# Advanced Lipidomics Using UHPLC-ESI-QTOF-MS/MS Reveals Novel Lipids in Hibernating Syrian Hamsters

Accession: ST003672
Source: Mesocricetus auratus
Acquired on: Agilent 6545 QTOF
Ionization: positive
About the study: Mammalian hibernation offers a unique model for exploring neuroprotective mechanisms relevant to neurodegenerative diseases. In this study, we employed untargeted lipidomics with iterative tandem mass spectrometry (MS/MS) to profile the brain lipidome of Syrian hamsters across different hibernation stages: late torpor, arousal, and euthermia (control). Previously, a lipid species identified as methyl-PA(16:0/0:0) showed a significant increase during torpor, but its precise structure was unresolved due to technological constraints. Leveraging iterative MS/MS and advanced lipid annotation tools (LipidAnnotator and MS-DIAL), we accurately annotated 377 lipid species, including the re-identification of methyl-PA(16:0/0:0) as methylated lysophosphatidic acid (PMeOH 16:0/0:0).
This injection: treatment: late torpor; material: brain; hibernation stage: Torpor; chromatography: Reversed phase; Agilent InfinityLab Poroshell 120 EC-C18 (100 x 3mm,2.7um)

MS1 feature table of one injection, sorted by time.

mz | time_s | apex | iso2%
166.122 | 813 | 4.9e2 | -
198.993 | 814 | 1.5e3 | -
697.653 | 814 | 6.1e2 | -
623.013 | 814 | 5.5e2 | -
773.661 | 815 | 2.6e3 | -
789.636 | 815 | 2.2e3 | -
128.126 | 815 | 1.2e3 | -
196.181 | 815 | 1.2e3 | -
270.315 | 815 | 5.5e2 | -
142.159 | 815 | 5.3e2 | -
407.341 | 815 | 5.1e2 | -
258.278 | 815 | 4.6e2 | -
429.377 | 816 | 1.1e3 | -
709.683 | 816 | 9.9e2 | -
824.816 | 816 | 7.5e2 | -
138.091 | 816 | 6.5e2 | -
457.410 | 816 | 6.3e2 | -
1015.865 | 816 | 6.1e2 | -
793.793 | 816 | 6.0e2 | -
824.517 | 816 | 5.7e2 | -
114.111 | 817 | 1.8e3 | -
558.438 | 817 | 6.8e2 | -
550.988 | 817 | 5.7e2 | -
908.864 | 817 | 5.5e2 | -
162.113 | 817 | 5.4e2 | -
187.031 | 817 | 5.2e2 | -
454.372 | 817 | 5.2e2 | -
439.148 | 817 | 4.8e2 | -
799.677 | 818 | 1.7e3 | -
815.652 | 818 | 1.5e3 | -
443.345 | 818 | 9.9e2 | -
736.996 | 818 | 6.8e2 | -
481.025 | 818 | 5.7e2 | -
721.717 | 819 | 2.2e3 | -
899.778 | 819 | 1.6e3 | -
954.816 | 819 | 1.3e3 | -
177.014 | 819 | 6.6e2 | -
866.983 | 819 | 6.4e2 | -
913.796 | 820 | 3.2e3 | -
905.876 | 820 | 2.7e3 | -
937.800 | 820 | 1.5e3 | -
963.812 | 820 | 1.1e3 | -
107.967 | 820 | 1.1e3 | -
903.730 | 820 | 9.9e2 | -
963.871 | 820 | 8.4e2 | -
847.822 | 820 | 7.9e2 | -
393.297 | 820 | 6.6e2 | -
699.638 | 820 | 6.4e2 | -
453.166 | 820 | 5.7e2 | -
371.229 | 820 | 5.4e2 | -
825.693 | 821 | 2.2e3 | -
841.667 | 821 | 1.8e3 | -
226.991 | 821 | 1.3e3 | -
867.683 | 821 | 9.0e2 | -
639.001 | 821 | 7.5e2 | -
351.194 | 821 | 6.2e2 | -
585.445 | 821 | 5.9e2 | -
355.033 | 821 | 5.6e2 | -
715.014 | 821 | 5.5e2 | -
372.347 | 821 | 4.8e2 | -
617.004 | 821 | 4.6e2 | -
846.754 | 822 | 1.9e3 | -
872.769 | 822 | 8.3e2 | -
922.875 | 822 | 5.1e2 | -
172.096 | 823 | 7.9e2 | -
667.646 | 824 | 5.3e2 | -
192.138 | 824 | 5.3e2 | -
101.107 | 825 | 2.5e3 | -
953.813 | 825 | 1.9e3 | -
851.710 | 825 | 8.6e2 | -
878.860 | 825 | 6.2e2 | -
181.170 | 825 | 5.8e2 | -
797.017 | 825 | 5.3e2 | -
890.864 | 826 | 2.2e3 | -
723.699 | 826 | 1.4e3 | -
977.887 | 826 | 5.8e2 | -
457.289 | 826 | 4.8e2 | -
794.806 | 827 | 1.9e3 | -
371.228 | 827 | 7.1e2 | -
550.628 | 827 | 6.9e2 | -
699.595 | 827 | 6.9e2 | -
803.652 | 828 | 2.5e3 | 26
787.678 | 828 | 2.3e3 | -
1113.951 | 828 | 7.6e2 | -
760.579 | 828 | 5.0e2 | -
637.624 | 828 | 4.9e2 | -
950.890 | 828 | 4.6e2 | -
607.018 | 829 | 1.1e3 | -
110.084 | 829 | 8.4e2 | -
838.833 | 829 | 7.3e2 | -
341.397 | 829 | 5.4e2 | -
813.693 | 830 | 1.6e3 | -
908.830 | 830 | 9.6e2 | -
465.332 | 830 | 8.1e2 | -
705.016 | 830 | 5.7e2 | -
773.645 | 830 | 4.8e2 | -
549.972 | 830 | 4.7e2 | -
808.739 | 831 | 3.4e3 | -
829.668 | 831 | 1.4e3 | -
932.921 | 831 | 1.3e3 | -
855.684 | 831 | 1.0e3 | -
370.991 | 831 | 9.3e2 | -
379.281 | 831 | 6.3e2 | -
229.002 | 831 | 5.4e2 | -
735.733 | 832 | 1.1e3 | -
1019.968 | 832 | 5.8e2 | -
667.643 | 832 | 5.1e2 | -
702.974 | 832 | 4.6e2 | -
901.798 | 833 | 3.1e3 | -
834.754 | 833 | 2.8e3 | -
926.800 | 833 | 1.1e3 | -
928.812 | 833 | 6.6e2 | -
921.859 | 833 | 6.0e2 | -
469.316 | 833 | 5.5e2 | -
225.135 | 833 | 5.5e2 | -
839.710 | 834 | 1.3e3 | -
337.180 | 834 | 7.3e2 | -
242.975 | 834 | 6.7e2 | -
226.184 | 834 | 4.8e2 | -
733.549 | 834 | 4.8e2 | -
892.879 | 835 | 1.1e3 | -
185.169 | 835 | 8.9e2 | -
860.769 | 835 | 8.1e2 | -
964.874 | 835 | 7.7e2 | -
323.163 | 835 | 7.6e2 | -
736.743 | 835 | 7.6e2 | -
931.757 | 835 | 7.1e2 | -
443.013 | 835 | 5.9e2 | -
306.306 | 835 | 4.6e2 | -
157.140 | 836 | 1.4e3 | -
936.898 | 836 | 6.7e2 | -
227.214 | 836 | 6.4e2 | -
604.974 | 836 | 6.2e2 | -
525.015 | 836 | 5.1e2 | -
927.808 | 837 | 1.2e3 | -
300.988 | 837 | 8.6e2 | -
439.149 | 837 | 6.2e2 | -
416.373 | 837 | 6.1e2 | -
922.865 | 837 | 5.6e2 | -
991.901 | 837 | 5.6e2 | -
794.979 | 837 | 5.1e2 | -
565.967 | 837 | 5.1e2 | -
214.983 | 837 | 4.9e2 | -
279.159 | 838 | 8.1e2 | -
949.889 | 838 | 6.7e2 | -
965.858 | 838 | 4.9e2 | -
333.300 | 839 | 6.0e2 | -
297.987 | 840 | 6.9e2 | -
738.717 | 840 | 5.7e2 | -
148.097 | 840 | 5.5e2 | -
466.368 | 841 | 5.6e2 | -
379.281 | 841 | 5.5e2 | -
354.996 | 842 | 7.8e2 | -
790.586 | 842 | 6.6e2 | -
820.822 | 842 | 6.2e2 | -
808.822 | 843 | 9.7e2 | -
737.713 | 843 | 8.7e2 | -
162.113 | 843 | 6.0e2 | -
705.015 | 843 | 5.9e2 | -
381.340 | 843 | 5.3e2 | -
120.984 | 843 | 5.2e2 | -
689.522 | 843 | 4.9e2 | -
217.105 | 843 | 4.6e2 | -
900.801 | 844 | 2.1e3 | -
921.730 | 844 | 1.4e3 | -
879.741 | 844 | 1.1e3 | -
895.715 | 844 | 9.8e2 | -
827.709 | 845 | 2.1e3 | 30
905.756 | 845 | 1.2e3 | -
270.967 | 845 | 6.2e2 | -
298.962 | 845 | 6.0e2 | -
192.138 | 845 | 5.7e2 | -
101.060 | 845 | 5.7e2 | -
506.959 | 845 | 5.1e2 | -
270.315 | 845 | 4.7e2 | -
843.683 | 846 | 2.0e3 | 25
874.785 | 846 | 2.0e3 | -
853.725 | 846 | 1.8e3 | -
752.731 | 846 | 7.7e2 | -
773.643 | 846 | 4.7e2 | -
848.769 | 847 | 3.7e3 | -
869.699 | 847 | 1.5e3 | -
110.084 | 847 | 9.7e2 | -
750.752 | 847 | 7.6e2 | -
320.294 | 847 | 7.2e2 | -
637.626 | 847 | 5.3e2 | -
538.949 | 847 | 4.7e2 | -
933.907 | 848 | 2.0e3 | -
896.718 | 848 | 5.7e2 | -
935.908 | 848 | 5.4e2 | -
875.855 | 848 | 5.4e2 | -
736.995 | 848 | 5.1e2 | -
285.335 | 849 | 1.2e3 | -
142.158 | 849 | 5.6e2 | -
240.232 | 849 | 5.2e2 | -
372.346 | 849 | 4.7e2 | -
361.365 | 850 | 5.7e2 | -
810.973 | 850 | 5.4e2 | -
349.020 | 850 | 4.7e2 | -
152.144 | 851 | 2.0e3 | -
749.748 | 851 | 1.2e3 | -
934.910 | 851 | 1.2e3 | -
944.909 | 851 | 6.3e2 | -
184.134 | 851 | 5.5e2 | -
157.974 | 851 | 5.5e2 | -
227.215 | 851 | 5.5e2 | -
392.354 | 851 | 5.3e2 | -
620.952 | 851 | 5.0e2 | -
490.989 | 851 | 4.9e2 | -
383.027 | 851 | 4.7e2 | -
229.003 | 851 | 4.6e2 | -
323.043 | 852 | 8.2e2 | -
117.147 | 852 | 7.3e2 | -
430.292 | 852 | 6.2e2 | -
440.357 | 852 | 6.1e2 | -
300.289 | 852 | 5.6e2 | -
581.562 | 853 | 9.5e2 | -
465.387 | 853 | 9.2e2 | -
950.913 | 853 | 7.6e2 | -
172.096 | 853 | 6.5e2 | -
168.149 | 853 | 6.1e2 | -
436.382 | 853 | 5.5e2 | -
251.187 | 853 | 5.4e2 | -
773.643 | 853 | 4.9e2 | -
963.873 | 853 | 4.7e2 | -
809.735 | 853 | 4.7e2 | -
276.144 | 854 | 2.3e3 | -
906.859 | 854 | 1.2e3 | -
629.503 | 854 | 7.9e2 | -
981.845 | 854 | 7.5e2 | -
108.081 | 854 | 6.5e2 | -
138.091 | 854 | 6.2e2 | -
334.224 | 854 | 6.1e2 | -
344.298 | 854 | 5.7e2 | -
760.578 | 854 | 5.2e2 | -
850.987 | 854 | 5.0e2 | -
186.221 | 854 | 4.7e2 | -
378.330 | 855 | 6.3e2 | -
226.183 | 855 | 4.7e2 | -
333.335 | 856 | 1.6e3 | -
918.896 | 856 | 6.9e2 | -
371.229 | 856 | 6.2e2 | -
221.117 | 856 | 5.8e2 | -
116.107 | 856 | 5.7e2 | -
136.112 | 856 | 5.3e2 | -
379.282 | 857 | 7.4e2 | -
842.728 | 857 | 7.3e2 | -
586.461 | 857 | 5.8e2 | -
270.998 | 857 | 4.6e2 | -
836.770 | 858 | 2.5e3 | -
751.729 | 858 | 1.2e3 | -
822.838 | 858 | 1.2e3 | -
187.031 | 858 | 5.7e2 | -
815.709 | 859 | 3.4e3 | 17
831.683 | 859 | 3.0e3 | 24
857.698 | 859 | 1.0e3 | -
215.983 | 859 | 8.1e2 | -
306.307 | 859 | 5.4e2 | -
150.127 | 859 | 5.1e2 | -
787.017 | 860 | 5.8e2 | -
349.021 | 860 | 5.3e2 | -
361.223 | 860 | 5.2e2 | -
238.988 | 860 | 4.6e2 | -
862.784 | 861 | 1.3e3 | -
841.725 | 861 | 1.1e3 | -
129.109 | 861 | 9.6e2 | -
883.719 | 861 | 8.0e2 | -
172.096 | 861 | 6.6e2 | -
954.833 | 861 | 5.8e2 | -
333.300 | 861 | 4.6e2 | -
995.859 | 862 | 3.1e3 | 25
904.816 | 862 | 2.6e3 | -
929.827 | 862 | 1.2e3 | -
936.861 | 862 | 5.5e2 | -
763.763 | 862 | 5.2e2 | -
393.301 | 862 | 4.7e2 | -
190.126 | 863 | 9.7e2 | -
867.740 | 863 | 7.6e2 | -
765.744 | 863 | 6.8e2 | -
955.839 | 863 | 6.1e2 | -
402.233 | 863 | 5.0e2 | -
624.619 | 863 | 4.8e2 | -
172.115 | 864 | 1.2e3 | -
784.981 | 864 | 9.9e2 | -
256.998 | 865 | 1.8e3 | -
242.974 | 865 | 7.5e2 | -
444.308 | 865 | 6.9e2 | -
673.026 | 865 | 6.3e2 | -
370.432 | 865 | 5.4e2 | -
922.915 | 865 | 4.8e2 | -
103.956 | 866 | 6.6e2 | -
351.194 | 866 | 5.2e2 | -
184.133 | 866 | 4.6e2 | -
371.163 | 867 | 1.6e3 | -
964.937 | 867 | 8.9e2 | -
703.538 | 867 | 6.4e2 | -
950.896 | 867 | 5.3e2 | -
458.328 | 867 | 5.3e2 | -
667.644 | 867 | 5.1e2 | -
644.995 | 868 | 1.3e3 | -
244.955 | 868 | 1.3e3 | -
920.910 | 868 | 1.1e3 | -
101.060 | 868 | 6.0e2 | -
484.410 | 868 | 5.9e2 | -
443.012 | 868 | 5.8e2 | -
109.102 | 868 | 5.4e2 | -
142.158 | 868 | 5.3e2 | -
126.111 | 869 | 3.1e3 | -
228.196 | 869 | 5.5e2 | -
549.972 | 869 | 5.1e2 | -
361.366 | 870 | 6.4e2 | -
334.224 | 870 | 6.1e2 | -
151.122 | 870 | 5.7e2 | -
507.394 | 870 | 4.7e2 | -
137.108 | 870 | 4.6e2 | -
439.148 | 871 | 5.3e2 | -
138.091 | 872 | 7.0e2 | -
256.299 | 872 | 5.4e2 | -
170.999 | 872 | 4.7e2 | -
907.772 | 873 | 1.9e3 | 26
897.732 | 873 | 1.6e3 | -
445.381 | 873 | 1.2e3 | -
383.028 | 873 | 5.8e2 | -
876.801 | 874 | 3.1e3 | -
923.746 | 874 | 1.8e3 | 36
522.953 | 874 | 7.1e2 | -
415.273 | 874 | 6.9e2 | -
969.859 | 874 | 6.0e2 | -
836.855 | 874 | 5.7e2 | -
528.410 | 874 | 5.4e2 | -
355.033 | 874 | 5.4e2 | -
617.007 | 874 | 5.3e2 | -
726.997 | 874 | 5.2e2 | -
388.254 | 875 | 3.1e3 | -
871.715 | 875 | 1.5e3 | -
809.732 | 875 | 4.6e2 | -
410.323 | 875 | 4.6e2 | -
850.785 | 876 | 3.4e3 | -
855.740 | 876 | 1.7e3 | -
881.756 | 876 | 1.7e3 | -
409.372 | 876 | 8.7e2 | -
168.150 | 876 | 5.8e2 | -
273.184 | 876 | 5.8e2 | -
848.855 | 876 | 4.9e2 | -
162.113 | 877 | 7.1e2 | -
465.332 | 878 | 7.8e2 | -
787.017 | 878 | 6.0e2 | -
393.297 | 878 | 5.8e2 | -
108.081 | 878 | 5.4e2 | -
227.217 | 879 | 5.4e2 | -
604.977 | 879 | 4.8e2 | -
184.133 | 880 | 6.4e2 | -
226.993 | 881 | 1.2e3 | -
689.523 | 881 | 5.4e2 | -
485.440 | 882 | 7.0e2 | -
898.971 | 882 | 5.9e2 | -
122.096 | 882 | 5.8e2 | -
120.984 | 882 | 5.7e2 | -
779.760 | 883 | 9.8e2 | -
465.030 | 883 | 8.7e2 | -
477.030 | 883 | 7.1e2 | -
123.092 | 883 | 6.1e2 | -
116.107 | 883 | 6.0e2 | -
361.366 | 883 | 5.4e2 | -
961.937 | 883 | 5.2e2 | -
464.431 | 883 | 4.5e2 | -
797.016 | 884 | 6.6e2 | -
409.003 | 884 | 6.0e2 | -
715.012 | 884 | 5.9e2 | -
978.949 | 884 | 5.9e2 | -
341.397 | 884 | 4.9e2 | -
934.922 | 885 | 1.0e3 | -
493.420 | 885 | 8.1e2 | -
379.281 | 885 | 5.6e2 | -
262.981 | 885 | 5.5e2 | -
525.015 | 885 | 5.2e2 | -
820.598 | 885 | 4.8e2 | -
696.436 | 885 | 4.8e2 | -
306.306 | 885 | 4.7e2 | -
578.987 | 886 | 1.3e3 | -
227.213 | 886 | 6.2e2 | -
469.317 | 886 | 5.6e2 | -
494.566 | 886 | 5.1e2 | -
230.248 | 887 | 1.1e3 | -
777.780 | 887 | 6.3e2 | -
528.436 | 887 | 5.1e2 | -
343.131 | 887 | 4.9e2 | -
890.813 | 887 | 4.7e2 | -
137.108 | 887 | 4.7e2 | -
809.734 | 887 | 4.6e2 | -
934.891 | 888 | 1.1e3 | -
465.388 | 888 | 9.3e2 | -
320.294 | 888 | 6.1e2 | -
585.445 | 888 | 5.8e2 | -
571.429 | 888 | 4.9e2 | -
305.303 | 889 | 3.1e3 | -
1010.879 | 889 | 6.2e2 | -
321.229 | 889 | 4.9e2 | -
396.960 | 890 | 6.2e2 | -
164.921 | 890 | 5.2e2 | -
